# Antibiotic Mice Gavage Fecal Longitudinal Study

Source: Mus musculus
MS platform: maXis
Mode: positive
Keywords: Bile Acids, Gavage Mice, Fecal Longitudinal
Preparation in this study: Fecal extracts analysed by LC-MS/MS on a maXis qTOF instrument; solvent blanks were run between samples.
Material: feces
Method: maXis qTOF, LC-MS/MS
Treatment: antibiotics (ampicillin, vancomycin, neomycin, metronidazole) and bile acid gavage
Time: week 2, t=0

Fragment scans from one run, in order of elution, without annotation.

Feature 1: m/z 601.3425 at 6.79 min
  95.086:10
  141.015:14
  155.008:29
  165.092:12
  167.075:8
  173.023:8
  199.019:34
  217.030:11
  241.191:8
  341.304:100
  342.307:30
  343.309:8
  423.308:15
  424.323:11

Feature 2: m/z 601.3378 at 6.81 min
  97.104:7
  98.985:9
  141.017:7
  155.008:28
  162.999:7
  165.089:11
  167.071:8
  199.022:16
  205.117:6
  261.035:6
  267.266:9
  317.066:5
  341.303:100
  342.306:22

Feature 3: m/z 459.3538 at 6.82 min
  91.054:4
  131.079:9
  133.105:7
  146.997:4
  157.107:4
  165.086:8
  169.099:4
  173.012:5
  176.994:5
  226.155:4
  301.150:4
  417.235:10
  422.331:4
  459.354:100

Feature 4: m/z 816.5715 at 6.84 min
  104.107:44
  165.163:3
  234.114:2
  439.246:2
  458.200:2
  485.215:3
  485.262:35
  486.274:11
  493.380:2
  544.164:3
  544.337:100
  545.338:38
  546.344:4
  547.351:3

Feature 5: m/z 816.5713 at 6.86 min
  104.108:55
  147.071:6
  186.143:6
  229.165:7
  349.252:6
  417.338:6
  485.198:8
  485.260:55
  486.282:7
  505.282:6
  519.347:8
  544.336:100
  545.334:23
  546.347:8

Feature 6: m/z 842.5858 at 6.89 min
  86.101:6
  104.108:66
  105.111:8
  263.140:5
  332.343:5
  362.317:6
  485.264:37
  486.264:17
  522.352:7
  542.310:6
  544.274:9
  544.337:100
  545.273:6
  545.340:51

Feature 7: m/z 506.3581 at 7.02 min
  86.098:5
  104.108:33
  105.109:3
  125.000:16
  179.090:2
  181.024:8
  184.033:4
  184.072:100
  185.078:3
  193.120:2
  240.097:11
  503.353:5
  504.364:3
  506.359:9

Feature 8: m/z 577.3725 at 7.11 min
  109.101:11
  137.059:100
  141.018:16
  145.104:12
  161.061:25
  177.089:62
  178.094:11
  191.105:16
  202.064:12
  203.068:26
  231.051:11
  279.086:12
  367.334:13
  466.343:18

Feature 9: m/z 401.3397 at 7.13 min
  95.086:4
  107.086:4
  109.066:7
  118.073:4
  137.059:100
  138.063:7
  145.106:4
  147.114:5
  149.096:7
  151.077:7
  163.076:21
  177.089:41
  178.093:7
  191.104:16

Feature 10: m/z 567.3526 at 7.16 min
  111.046:8
  123.045:35
  135.122:8
  147.046:11
  165.089:19
  170.162:6
  201.054:6
  229.051:8
  359.276:6
  375.322:10
  391.320:100
  392.324:26
  415.327:12
  416.330:7

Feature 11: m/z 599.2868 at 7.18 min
  133.089:6
  141.956:6
  151.087:6
  151.117:6
  153.063:6
  184.071:17
  192.181:7
  205.088:7
  254.152:6
  275.145:6
  298.126:7
  301.135:6
  313.153:100
  314.155:18

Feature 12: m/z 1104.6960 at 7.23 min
  229.173:3
  244.160:3
  311.321:4
  333.237:3
  341.266:5
  341.305:28
  342.308:5
  464.315:8
  465.316:5
  482.259:5
  482.324:100
  483.329:34
  484.323:9

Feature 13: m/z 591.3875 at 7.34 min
  141.020:5
  151.074:100
  152.079:11
  165.092:7
  175.074:23
  177.092:6
  191.107:32
  192.110:5
  205.120:14
  216.078:4
  217.083:13
  218.090:4
  247.095:9
  480.357:6

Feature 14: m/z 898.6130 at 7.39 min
  104.106:20
  184.074:2
  277.217:3
  313.135:2
  337.298:2
  487.278:19
  488.273:4
  501.218:2
  546.351:100
  547.355:24
  548.352:4
  550.357:2

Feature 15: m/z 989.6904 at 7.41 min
  97.101:3
  104.107:7
  109.020:3
  163.149:4
  184.075:15
  187.073:3
  190.049:4
  204.080:5
  347.289:4
  524.371:100
  525.374:26
  546.341:5
  547.331:5
  547.375:4

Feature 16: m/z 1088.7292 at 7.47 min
  155.012:10
  165.052:6
  217.146:5
  307.267:5
  448.328:9
  466.328:100
  467.328:26
  468.344:22
  469.353:5
  524.379:7

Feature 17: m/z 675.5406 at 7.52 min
  95.085:14
  97.068:10
  127.077:8
  137.130:13
  148.121:8
  173.129:10
  193.156:11
  261.223:19
  262.218:12
  279.229:100
  297.237:37
  298.246:7
  329.266:8
  454.277:8

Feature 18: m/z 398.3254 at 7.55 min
  85.012:14
  85.030:100
  93.072:4
  96.089:5
  109.098:5
  122.067:6
  135.111:4
  143.082:4
  144.100:27
  147.078:4
  163.149:5
  165.091:4
  202.127:4
  319.162:5

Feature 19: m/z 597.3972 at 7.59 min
  109.099:7
  123.045:100
  124.046:14
  147.037:8
  184.075:8
  189.050:8
  233.118:8
  235.172:5
  261.192:5
  265.062:5
  305.250:6
  403.358:21
  404.362:5
  468.359:8

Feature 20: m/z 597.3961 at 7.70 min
  123.045:100
  124.047:15
  141.017:15
  147.044:45
  165.092:10
  189.051:12
  217.053:9
  219.064:8
  263.051:9
  389.305:12
  403.360:22
  420.352:7
  421.367:10
  595.445:12

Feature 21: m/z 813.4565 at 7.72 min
  184.074:6
  277.210:10
  334.048:5
  337.268:18
  338.272:8
  375.254:6
  377.176:5
  377.266:100
  378.270:30
  387.152:6
  413.160:6
  458.328:5
  459.268:6
  460.229:4

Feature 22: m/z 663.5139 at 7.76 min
  109.099:5
  123.081:3
  250.261:3
  255.147:3
  309.200:6
  309.239:34
  310.242:6
  339.180:3
  347.230:4
  377.265:100
  378.267:32
  379.273:3
  660.447:4
  661.461:8

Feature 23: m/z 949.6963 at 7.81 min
  141.012:8
  175.145:9
  179.182:6
  221.227:7
  243.205:8
  245.225:13
  263.236:29
  264.239:6
  337.267:12
  338.277:7
  377.267:7
  383.371:100
  384.368:25
  401.376:14

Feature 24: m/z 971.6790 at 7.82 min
  97.099:7
  199.019:100
  353.267:7
  377.266:60
  378.233:8
  378.275:28
  441.386:6
  459.371:6
  460.378:9
  615.400:7
  617.400:69
  618.401:25
  619.378:6
  620.382:11

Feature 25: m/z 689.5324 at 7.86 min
  89.062:2
  107.052:2
  213.087:3
  315.235:3
  331.226:10
  332.229:3
  333.231:3
  335.186:4
  335.255:20
  337.267:4
  377.265:100
  378.270:25
  379.268:3
  457.344:2

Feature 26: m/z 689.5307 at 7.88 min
  125.101:2
  272.141:2
  277.217:2
  287.170:2
  331.229:7
  332.224:10
  335.254:30
  336.267:6
  363.227:2
  377.266:100
  378.266:20
  379.275:3

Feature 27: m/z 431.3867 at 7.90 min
  97.101:5
  135.116:6
  137.064:4
  137.098:11
  147.120:5
  151.075:23
  152.080:9
  165.092:100
  166.095:13
  210.185:6
  305.087:5

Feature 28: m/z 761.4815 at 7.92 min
  143.068:6
  162.100:5
  177.155:5
  184.073:29
  289.203:5
  293.182:5
  328.262:5
  334.219:6
  383.279:5
  397.277:5
  415.207:5
  664.430:6
  761.481:100

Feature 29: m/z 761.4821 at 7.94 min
  133.103:3
  184.072:13
  285.117:5
  331.196:2
  377.268:3
  398.198:2
  403.270:3
  471.358:3
  473.345:2
  646.420:3
  664.434:10
  665.431:4
  666.429:2
  761.484:100

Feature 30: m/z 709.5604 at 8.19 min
  82.075:3
  133.063:3
  163.107:5
  212.034:4
  351.249:4
  351.300:4
  353.213:3
  353.263:100
  354.260:18
  355.265:6
  377.262:7
  379.283:66
  380.284:18
  663.461:4

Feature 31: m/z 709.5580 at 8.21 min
  178.124:2
  184.081:2
  244.133:3
  306.276:4
  321.349:3
  340.260:2
  353.265:100
  354.227:3
  354.267:20
  355.267:4
  366.248:2
  379.282:70
  380.287:18
  446.333:2

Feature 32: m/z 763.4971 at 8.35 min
  126.050:5
  137.135:5
  184.079:10
  185.095:5
  221.222:4
  325.217:5
  337.259:5
  361.271:4
  379.279:7
  405.282:8
  622.406:4
  719.454:8
  761.496:4
  763.494:100

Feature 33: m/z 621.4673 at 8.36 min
  289.944:9
  331.948:13
  337.235:31
  353.960:11
  393.970:29
  413.975:30
  415.968:23
  455.984:21
  475.991:16
  477.994:24
  540.007:100
  541.021:16
  558.022:25
  621.469:65

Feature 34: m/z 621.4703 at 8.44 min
  288.936:7
  337.236:28
  351.972:9
  393.969:18
  413.990:7
  415.974:8
  455.981:12
  475.997:31
  477.986:30
  478.982:9
  540.010:41
  540.999:9
  558.026:15
  621.469:100

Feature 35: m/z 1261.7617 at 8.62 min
  204.082:26
  315.259:3
  338.271:3
  366.084:6
  366.138:100
  367.136:14
  368.147:3
  528.183:5
  691.258:3

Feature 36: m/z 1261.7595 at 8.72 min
  186.075:8
  204.086:22
  205.088:4
  366.139:100
  367.141:15
  368.136:3
  528.189:2
  572.523:3

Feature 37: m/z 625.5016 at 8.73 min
  125.988:2
  261.220:3
  279.235:7
  352.953:2
  391.961:3
  415.977:2
  475.990:4
  477.990:7
  540.008:15
  540.999:3
  558.023:6
  621.915:2
  622.029:100
  623.032:27

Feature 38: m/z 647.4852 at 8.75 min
  111.042:3
  165.130:3
  173.134:4
  199.155:3
  205.081:3
  261.224:4
  278.206:3
  306.252:4
  333.237:14
  334.241:4
  337.235:100
  338.244:18
  645.451:6
  647.490:13

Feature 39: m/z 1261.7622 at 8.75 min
  144.064:2
  186.073:4
  204.086:20
  366.078:3
  366.138:100
  367.142:18
  368.143:3

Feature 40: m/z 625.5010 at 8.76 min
  125.991:6
  274.932:3
  279.236:4
  331.952:3
  333.948:2
  393.972:7
  413.971:4
  415.974:3
  457.972:2
  478.001:6
  540.010:11
  558.016:3
  622.028:100
  623.030:37

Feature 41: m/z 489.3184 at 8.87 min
  117.036:10
  145.029:50
  147.125:5
  149.061:14
  171.116:6
  177.056:100
  178.055:7
  226.156:6
  429.373:5
  469.379:6

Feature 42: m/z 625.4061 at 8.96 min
  125.988:3
  135.112:4
  164.010:4
  279.233:5
  393.975:4
  415.963:3
  476.003:3
  477.989:11
  540.004:12
  541.005:3
  542.019:5
  558.013:11
  622.028:100
  623.036:39

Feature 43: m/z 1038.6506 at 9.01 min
  244.127:6
  262.254:21
  263.251:6
  505.477:5
  516.475:17
  517.485:10
  534.485:100
  535.441:5
  535.490:33
  536.494:11
  552.491:16
  553.502:6
  597.407:5
  696.539:13

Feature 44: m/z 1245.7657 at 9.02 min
  144.063:10
  204.093:9
  205.094:6
  208.132:6
  366.138:100
  367.143:22
  374.215:5
  502.697:6
  739.365:5

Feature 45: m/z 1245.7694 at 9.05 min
  144.077:4
  186.072:10
  204.088:10
  279.226:4
  366.139:100
  367.141:16
  538.523:3
  556.515:4

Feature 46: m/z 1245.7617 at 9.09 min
  187.074:6
  204.086:12
  222.101:5
  244.115:5
  366.098:5
  366.138:100
  367.143:26
  368.150:15
  431.196:6
  514.160:6
  547.989:6

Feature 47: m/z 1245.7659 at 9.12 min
  116.072:6
  138.057:4
  144.070:5
  193.154:5
  204.085:36
  366.138:100
  367.107:5
  367.143:27
  536.532:5
  558.552:5

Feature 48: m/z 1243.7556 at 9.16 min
  138.051:6
  186.085:4
  204.088:24
  205.093:9
  366.138:100
  367.140:15
  554.528:4

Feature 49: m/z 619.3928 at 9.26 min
  125.059:17
  163.115:22
  181.120:34
  288.935:12
  288.986:13
  331.949:15
  393.977:12
  415.980:13
  455.986:23
  475.992:33
  477.985:50
  540.005:100
  558.023:21
  617.479:14

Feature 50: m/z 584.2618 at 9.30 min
  119.087:2
  145.101:2
  211.087:2
  225.102:2
  227.116:6
  271.107:4
  271.143:4
  285.127:2
  286.131:27
  287.136:5
  299.138:100
  300.141:19
  301.143:2
  584.264:3

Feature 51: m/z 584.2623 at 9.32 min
  159.116:3
  227.119:4
  269.103:4
  271.109:4
  271.143:2
  286.131:27
  287.133:5
  297.123:5
  299.139:100
  300.143:16
  301.142:2

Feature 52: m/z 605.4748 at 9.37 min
  102.092:3
  165.097:3
  175.093:3
  181.126:4
  183.128:3
  197.066:3
  307.223:55
  308.227:13
  321.238:36
  322.244:7
  327.272:3
  397.251:3
  430.373:4
  605.473:100

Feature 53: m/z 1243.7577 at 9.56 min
  186.075:13
  204.086:20
  366.138:100
  367.139:12
  367.345:4
  368.144:10
  536.512:4

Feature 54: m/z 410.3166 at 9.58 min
  95.085:6
  107.086:7
  109.102:12
  135.082:9
  147.115:7
  150.067:30
  151.075:100
  152.080:14
  163.074:6
  189.090:22
  190.092:7
  191.105:28
  203.105:13
  217.122:7

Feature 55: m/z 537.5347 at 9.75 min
  123.115:5
  188.910:7
  189.097:9
  281.290:7
  282.227:6
  282.277:100
  283.281:10
  299.304:13
  302.060:7
  316.233:6

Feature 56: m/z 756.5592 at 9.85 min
  103.080:7
  181.126:4
  184.071:18
  240.234:3
  278.247:3
  303.159:3
  313.227:3
  404.219:3
  756.562:100

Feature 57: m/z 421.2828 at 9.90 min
  123.117:4
  165.092:9
  205.125:6
  209.058:4
  223.086:5
  235.088:4
  237.078:4
  251.080:100
  252.085:17
  261.066:4
  265.103:5
  309.160:5
  321.159:16
  322.158:9

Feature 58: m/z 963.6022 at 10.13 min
  87.044:5
  128.108:4
  145.096:4
  219.023:4
  244.205:5
  279.231:6
  298.982:5
  337.213:4
  337.279:15
  338.287:7
  340.285:6
  559.394:4
  619.482:7
  963.596:100

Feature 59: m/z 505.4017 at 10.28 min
  95.081:4
  133.103:5
  134.108:3
  161.095:4
  177.181:3
  203.144:16
  219.174:100
  220.176:15

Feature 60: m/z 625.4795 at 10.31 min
  125.997:4
  128.006:4
  239.178:7
  331.956:4
  413.972:5
  455.996:6
  475.999:5
  477.988:8
  540.004:14
  558.016:7
  559.043:4
  621.915:4
  622.030:100
  623.030:36

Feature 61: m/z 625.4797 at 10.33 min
  165.000:4
  289.938:3
  329.975:4
  333.235:5
  351.965:4
  393.967:4
  455.990:8
  477.983:4
  478.981:4
  540.001:20
  621.925:5
  622.026:100
  622.104:4
  623.036:34

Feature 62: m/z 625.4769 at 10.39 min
  79.059:6
  247.928:6
  332.227:6
  352.934:5
  393.977:7
  457.990:6
  476.000:12
  477.990:7
  540.017:13
  541.018:6
  558.024:13
  622.028:100
  623.027:49
  625.478:9

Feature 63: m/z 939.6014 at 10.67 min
  115.075:8
  175.129:10
  254.830:6
  412.779:7
  419.142:7
  482.336:6
  741.603:5
  939.602:100

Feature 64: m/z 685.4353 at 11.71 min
  181.944:1
  188.034:1
  218.916:1
  279.071:1
  552.333:1
  685.436:100

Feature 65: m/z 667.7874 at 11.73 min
  117.095:21
  186.120:21
  197.116:13
  215.147:14
  244.167:25
  273.187:22
  380.245:17
  389.257:20
  409.260:20
  447.295:17
  467.313:16
  563.373:16
  621.423:13
  667.786:100

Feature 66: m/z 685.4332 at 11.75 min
  497.272:1
  608.391:1
  629.519:1
  685.436:100

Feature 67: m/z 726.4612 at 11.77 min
  685.337:4
  685.435:100
  686.333:2
  686.440:45
  687.447:14

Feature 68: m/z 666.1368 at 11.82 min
  175.131:60
  186.124:100
  215.142:70
  247.829:45
  302.207:38
  351.227:41
  380.744:42
  389.253:49
  409.269:59
  438.285:61
  447.294:93
  467.303:44
  505.327:49
  621.419:62

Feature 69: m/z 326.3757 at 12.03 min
  184.203:19
  186.219:100
  187.189:3
  187.220:6
  188.231:7
  259.268:4
  326.374:69

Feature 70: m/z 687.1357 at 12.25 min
  186.123:52
  215.144:36
  233.173:24
  244.162:24
  247.828:29
  273.183:36
  380.241:25
  389.250:31
  438.287:47
  447.292:44
  467.310:27
  621.424:24
  679.450:24
  687.140:100

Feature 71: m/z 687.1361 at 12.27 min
  186.124:29
  215.147:19
  233.172:9
  247.827:15
  273.189:18
  302.209:9
  389.251:17
  409.274:12
  447.293:14
  467.309:11
  621.417:15
  679.461:10
  685.440:15
  687.134:100

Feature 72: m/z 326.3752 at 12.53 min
  71.037:6
  184.203:8
  186.221:100
  187.229:7
  188.995:5
  326.377:94

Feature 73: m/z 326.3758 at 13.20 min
  79.055:3
  112.041:4
  184.199:5
  186.221:100
  187.227:22
  326.377:100

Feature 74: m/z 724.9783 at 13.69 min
  103.047:6
  121.964:6
  459.133:6
  581.993:10
  626.566:6
  681.961:6
  683.957:44
  685.947:8
  701.963:100
  702.959:11
  703.894:9
  703.958:20
  711.961:17
  713.976:6

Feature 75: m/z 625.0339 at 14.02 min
  331.952:2
  393.971:3
  415.973:2
  455.990:3
  475.993:2
  477.981:5
  540.006:12
  541.006:2
  558.013:4
  622.028:100
  623.032:22
